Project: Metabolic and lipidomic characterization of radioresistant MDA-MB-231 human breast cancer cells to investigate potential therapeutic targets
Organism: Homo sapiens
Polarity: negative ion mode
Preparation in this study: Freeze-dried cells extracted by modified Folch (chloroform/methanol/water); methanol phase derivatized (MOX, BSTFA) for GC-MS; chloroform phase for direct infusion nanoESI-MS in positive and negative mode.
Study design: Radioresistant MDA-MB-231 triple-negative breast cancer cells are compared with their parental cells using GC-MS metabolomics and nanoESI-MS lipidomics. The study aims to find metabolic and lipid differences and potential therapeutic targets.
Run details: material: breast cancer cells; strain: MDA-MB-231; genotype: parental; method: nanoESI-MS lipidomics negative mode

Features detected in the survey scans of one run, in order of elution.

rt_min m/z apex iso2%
0.59 614.9 2.6e3 -
0.59 619.1 2.3e3 -
0.59 593.3 4.8e3 -
0.59 612.1 4.8e3 -
0.59 805.5 4.3e3 -
0.59 607.0 4.3e3 -
0.59 792.3 2.5e3 -
0.59 1064.4 2.4e3 -
0.59 1056.6 2.4e3 -
0.59 608.1 5.6e3 -
0.59 784.0 3.7e3 -
0.59 758.5 3.6e3 -
0.59 811.3 2.4e3 -
0.59 1040.3 3.0e3 -
0.59 1086.6 2.5e3 -
0.59 1084.6 2.2e3 -
0.59 807.9 5.0e3 -
0.59 539.1 4.9e3 -
0.59 589.9 3.7e3 -
0.59 762.2 3.3e3 -
0.59 1066.9 3.1e3 -
0.59 540.3 2.9e3 -
0.59 549.1 2.7e3 -
0.59 722.6 2.6e3 -
0.59 844.5 2.4e3 -
0.59 1055.8 2.2e3 -
0.60 612.1 4.8e3 -
0.60 835.8 4.5e3 -
0.60 597.3 3.3e3 -
0.60 1065.2 2.6e3 -
0.60 775.6 3.7e3 -
0.60 831.8 2.9e3 -
0.60 750.6 2.7e3 -
0.60 1041.5 2.6e3 -
0.60 804.5 2.5e3 -
0.60 578.3 5.1e3 -
0.60 809.8 3.5e3 -
0.60 837.6 3.1e3 -
0.60 806.1 3.1e3 -
0.60 774.5 2.7e3 -
0.60 617.5 2.6e3 -
0.60 757.5 2.6e3 -
0.60 1037.6 2.3e3 -
0.60 835.1 2.2e3 -
0.60 784.4 3.6e3 -
0.60 590.5 3.0e3 -
0.60 791.7 2.4e3 -
0.60 597.2 3.6e3 -
0.60 789.9 3.2e3 -
0.60 534.2 3.1e3 -
0.60 557.9 3.1e3 -
0.61 818.2 4.0e3 -
0.61 634.2 2.3e3 -
0.61 1069.4 2.3e3 -
0.61 790.4 4.8e3 -
0.61 587.8 4.2e3 -
0.61 618.2 3.5e3 -
0.61 575.9 3.5e3 -
0.61 618.1 3.4e3 -
0.61 598.2 3.1e3 -
0.61 533.2 2.7e3 -
0.61 862.6 2.6e3 -
0.61 750.4 2.6e3 -
0.61 1067.7 2.6e3 -
0.61 630.2 2.6e3 -
0.61 749.5 2.5e3 -
0.61 599.5 2.3e3 -
0.61 813.5 2.3e3 -
0.61 608.9 5.3e3 -
0.61 757.9 4.1e3 -
0.61 588.9 3.5e3 -
0.61 775.5 3.5e3 -
0.61 576.4 3.1e3 -
0.61 833.8 2.8e3 -
0.61 859.5 2.6e3 -
0.61 1036.3 2.3e3 -
0.61 644.3 2.2e3 -
0.61 539.7 2.2e3 -
0.61 636.3 2.2e3 -
0.61 1038.5 2.2e3 -
0.62 583.4 5.7e3 -
0.62 761.3 4.8e3 -
0.62 580.1 3.8e3 -
0.62 580.4 3.8e3 -
0.62 597.1 3.7e3 -
0.62 836.9 2.7e3 -
0.62 557.6 2.6e3 -
0.62 597.7 2.3e3 -
0.62 761.8 3.7e3 -
0.62 831.4 2.7e3 -
0.62 600.2 3.1e3 -
0.62 886.6 5.6e3 -
0.62 592.2 5.0e3 -
0.62 610.8 4.9e3 -
0.62 588.1 4.6e3 -
0.62 718.5 4.3e3 -
0.62 539.2 4.3e3 -
0.62 806.9 3.8e3 -
0.62 607.7 3.5e3 -
0.62 833.8 3.5e3 -
0.62 1062.8 2.7e3 -
0.62 837.7 2.2e3 -
0.62 613.1 4.1e3 -
0.62 599.9 3.5e3 -
0.62 630.8 3.2e3 -
0.62 510.7 3.0e3 -
0.62 510.1 2.8e3 -
0.62 1067.3 2.6e3 -
0.62 913.6 2.3e3 -
0.63 568.2 5.6e3 -
0.63 511.2 4.3e3 -
0.63 560.5 3.9e3 -
0.63 626.3 3.2e3 -
0.63 581.4 2.3e3 -
0.63 551.8 2.2e3 -
0.63 612.9 4.0e3 -
0.63 806.3 3.0e3 -
0.63 623.8 2.8e3 -
0.63 642.0 2.5e3 -
0.63 819.4 3.0e3 -
0.63 512.2 2.8e3 -
0.63 838.4 2.5e3 -
0.63 1064.1 2.3e3 -
0.63 1068.3 2.3e3 -
0.63 638.1 2.2e3 -
0.63 590.1 4.2e3 -
0.63 607.9 3.7e3 -
0.63 615.4 3.7e3 -
0.63 810.3 3.3e3 -
0.63 536.4 5.7e3 -
0.63 808.6 4.8e3 -
0.63 639.9 3.6e3 -
0.63 834.5 3.6e3 -
0.63 1039.5 2.4e3 -
0.64 609.0 5.7e3 -
0.64 578.1 5.2e3 -
0.64 758.2 4.5e3 -
0.64 790.7 2.7e3 -
0.64 1068.5 2.7e3 -
0.64 813.6 2.6e3 -
0.64 835.9 4.0e3 -
0.64 1014.5 3.1e3 -
0.64 632.1 2.8e3 -
0.64 1068.5 2.3e3 -
0.64 845.5 2.3e3 -
0.64 759.3 4.1e3 -
0.64 812.5 2.6e3 -
0.64 601.0 2.5e3 -
0.64 1038.2 2.3e3 -
0.64 808.8 5.5e3 -
0.64 1064.8 2.6e3 -
0.64 913.7 2.6e3 -
0.65 835.5 5.7e3 -
0.65 748.6 4.8e3 -
0.65 639.8 2.4e3 -
0.65 721.6 2.4e3 -
0.65 631.4 2.4e3 -
0.65 636.3 2.2e3 -
0.65 818.4 5.0e3 -
0.65 632.2 3.8e3 -
0.65 589.0 3.7e3 -
0.65 883.5 3.1e3 -
0.65 832.9 2.6e3 -
0.65 511.7 2.6e3 -
0.65 863.2 2.5e3 -
0.65 864.6 3.3e3 -
0.65 575.9 3.2e3 -
0.65 581.9 3.2e3 -
0.65 633.0 2.9e3 -
0.65 640.8 2.8e3 -
0.65 886.7 5.8e3 -
0.65 888.6 4.3e3 -
0.65 550.1 3.8e3 -
0.65 1066.9 3.3e3 -
0.65 748.9 3.1e3 -
0.65 1062.1 2.5e3 -
0.65 722.4 2.5e3 -
0.65 776.7 2.6e3 -
0.66 595.4 4.5e3 -
0.66 552.1 3.3e3 -
0.66 819.5 3.0e3 -
0.66 791.3 2.8e3 -
0.66 837.5 2.7e3 -
0.66 1063.7 2.5e3 -
0.66 578.6 2.5e3 -
0.66 716.6 2.5e3 -
0.66 533.1 2.4e3 -
0.66 608.2 5.7e3 -
0.66 509.1 5.4e3 -
0.66 718.6 5.1e3 -
0.66 747.8 4.5e3 -
0.66 611.7 4.2e3 -
0.66 805.4 2.9e3 -
0.66 539.0 4.7e3 -
0.66 582.0 3.5e3 -
0.66 589.0 3.5e3 -
0.66 599.8 3.1e3 -
0.66 859.4 2.6e3 -
0.66 1036.7 2.4e3 -
0.66 816.3 2.4e3 -
